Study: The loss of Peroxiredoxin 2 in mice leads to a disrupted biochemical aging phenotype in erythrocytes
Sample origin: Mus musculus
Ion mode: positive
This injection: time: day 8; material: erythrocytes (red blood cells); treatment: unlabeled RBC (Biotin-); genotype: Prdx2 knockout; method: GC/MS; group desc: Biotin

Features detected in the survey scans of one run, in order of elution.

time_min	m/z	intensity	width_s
6.02	169.8	8.9e4	2
6.02	71.1	7.0e4	2
6.02	56.1	6.9e4	3
6.03	206.8	2.9e5	2
6.03	66.1	2.5e5	2
6.03	173.1	1.8e5	1
6.03	87.1	8.9e4	2
6.03	130.5	8.7e4	1
6.03	145.2	8.5e4	3
6.03	74.0	2.7e5	2
6.04	191.2	1.8e5	2
6.04	58.1	7.9e4	3
6.04	163.2	7.4e4	2
6.04	105.2	9.7e4	1
6.05	100.2	9.5e4	2
6.05	179.2	7.1e4	1
6.09	96.1	7.1e4	1
6.11	146.1	7.0e4	2
6.13	99.3	1.1e5	2
6.14	72.2	2.0e5	2
6.14	127.9	1.4e5	2
6.14	115.2	1.2e5	2
6.14	56.1	1.1e5	2
6.14	169.1	6.6e4	1
6.15	128.4	1.4e5	1
6.15	114.2	9.8e4	1
6.15	98.3	7.8e4	1
6.15	70.3	9.6e4	2
6.15	171.0	6.8e4	6
6.16	117.1	7.2e4	2
6.16	196.2	6.9e4	2
6.16	201.2	6.9e4	1
6.18	174.1	9.4e4	1
6.19	288.2	1.6e5	1
6.19	305.6	1.0e5	1
6.19	278.6	1.0e5	1
6.19	84.2	7.9e4	2
6.19	138.9	7.7e4	2
6.20	223.3	3.3e5	1
6.20	268.1	2.9e5	1
6.20	69.1	2.9e5	2
6.20	219.1	1.3e5	2
6.20	143.1	1.0e5	2
6.20	114.1	3.0e5	2
6.20	289.6	2.9e5	2
6.20	310.2	2.7e5	1
6.20	150.1	2.5e5	1
6.20	287.1	2.5e5	1
6.20	289.0	2.5e5	1
6.20	144.4	2.5e5	1
6.20	290.0	2.3e5	2
6.20	128.2	2.3e5	1
6.20	161.0	2.2e5	2
6.20	187.1	2.1e5	1
6.20	309.1	2.0e5	1
6.20	66.0	2.0e5	1
6.20	306.9	1.9e5	1
6.20	308.6	1.7e5	2
6.20	51.1	1.7e5	1
6.20	256.0	1.3e5	1
6.20	68.3	1.2e5	1
6.20	251.9	1.1e5	2
6.20	53.1	1.1e5	1
6.20	52.1	9.4e4	2
6.20	266.1	8.7e4	2
6.20	96.4	8.4e4	2
6.20	318.8	8.2e4	1
6.20	64.2	7.9e4	2
6.21	113.0	3.3e5	1
6.21	309.9	3.3e5	2
6.21	102.1	3.2e5	2
6.21	176.2	3.2e5	1
6.21	130.0	3.1e5	1
6.21	129.1	3.0e5	1
6.21	203.2	3.0e5	2
6.21	220.1	2.7e5	1
6.21	280.0	2.6e5	1
6.21	164.1	2.4e5	1
6.21	56.1	2.4e5	1
6.21	106.1	2.3e5	1
6.21	101.1	2.3e5	1
6.21	79.1	2.2e5	2
6.21	287.8	2.1e5	2
6.21	202.3	2.0e5	1
6.21	305.9	2.0e5	1
6.21	218.4	1.8e5	1
6.21	175.2	1.5e5	2
6.21	239.1	1.5e5	1
6.21	305.0	1.5e5	1
6.21	277.4	1.4e5	1
6.21	83.1	1.2e5	1
6.21	126.1	1.2e5	2
6.21	98.9	1.2e5	1
6.21	306.6	1.2e5	1
6.21	67.1	1.0e5	1
6.21	307.6	1.0e5	2
6.21	86.0	9.2e4	2
6.21	215.1	8.8e4	1
6.21	96.0	8.5e4	2
6.21	95.1	7.9e4	1
6.21	112.1	7.5e4	1
6.21	201.2	7.1e4	1
6.21	188.1	3.0e5	2
6.21	159.2	1.4e5	2
6.21	88.2	1.2e5	2
6.21	218.1	9.0e4	2
6.21	158.1	3.3e5	1
6.23	160.1	1.3e5	2
6.23	99.9	2.4e5	1
6.23	128.2	1.7e5	1
6.23	98.1	7.7e4	2
6.24	115.8	6.8e4	2
6.25	78.2	6.6e4	3
6.27	131.2	6.6e4	2
6.28	281.1	1.1e5	2
6.28	133.0	9.7e4	2
6.28	267.1	1.6e5	1
6.30	209.3	7.4e4	2
6.33	189.2	9.8e4	1
6.33	114.3	6.9e4	3
6.33	207.9	6.9e4	2
6.33	150.0	6.8e4	2
6.33	132.4	7.4e4	1
6.34	148.1	1.3e5	3
6.34	192.2	9.4e4	1
6.35	72.1	1.0e5	5
6.36	169.3	8.1e4	2
6.36	57.2	7.8e4	1
6.37	96.1	8.2e4	3
6.37	206.2	7.7e4	4
6.38	158.3	1.5e5	1
6.41	168.1	1.2e5	2
6.41	151.1	9.6e4	2
6.41	188.2	8.0e4	4
6.42	77.1	2.2e5	6
6.42	266.1	1.4e5	1
6.42	316.3	1.3e5	2
6.42	174.2	1.0e5	1
6.42	100.0	1.0e5	1
6.42	209.2	8.4e4	3
6.42	192.2	7.4e4	2
6.42	315.4	9.3e4	1
6.43	281.1	1.1e5	3
6.43	72.2	3.1e5	3
6.43	141.1	1.9e5	1
6.43	146.4	1.8e5	3
6.43	59.1	9.1e4	2
6.44	216.2	1.4e5	2
6.44	140.1	8.8e4	2
6.44	70.1	9.7e4	3
6.45	149.1	9.3e4	4
6.45	120.1	8.2e4	3
6.45	56.1	3.1e5	1
6.45	224.1	2.7e5	2
6.45	69.0	2.3e5	1
6.45	96.1	1.4e5	2
6.45	209.2	1.2e5	2
6.45	54.1	1.0e5	1
6.45	145.5	9.5e4	2
6.45	195.0	7.0e4	1
6.46	68.1	1.5e5	1
6.46	111.1	9.7e4	1
6.46	82.1	8.2e4	1
6.46	84.3	8.2e4	1
6.46	57.1	7.9e4	2
6.46	341.1	2.3e5	2
6.46	58.1	9.3e4	2
6.46	55.1	8.2e4	2
6.48	148.2	1.1e5	3
6.49	77.4	7.3e4	1
6.50	146.4	8.6e4	2
6.50	86.2	1.1e5	1
6.50	248.2	7.4e4	1
6.50	133.1	8.3e4	3
6.51	76.1	8.7e4	5
6.51	192.2	7.8e4	2
6.53	282.1	8.2e4	2
6.55	191.5	7.4e4	2
6.55	148.1	1.7e5	1
6.55	149.0	9.9e4	3
6.56	206.3	1.0e5	1
6.56	55.1	9.4e4	2
6.56	133.1	8.7e4	2
6.56	188.3	8.3e4	4
6.58	146.4	1.3e5	1
6.59	209.1	9.7e4	2
6.59	281.1	2.0e5	1
6.59	282.3	7.7e4	1
6.60	190.8	9.9e4	1
6.63	192.2	6.8e4	7
6.63	146.4	9.2e4	6
6.64	96.1	8.3e4	2
6.65	281.1	2.2e5	2
6.65	72.3	1.7e5	3
6.65	467.1	1.1e5	1
6.65	466.2	1.2e5	2
6.65	283.1	7.1e4	2
6.66	267.1	7.9e4	2
6.66	285.2	7.1e4	2
6.66	59.1	7.0e4	3
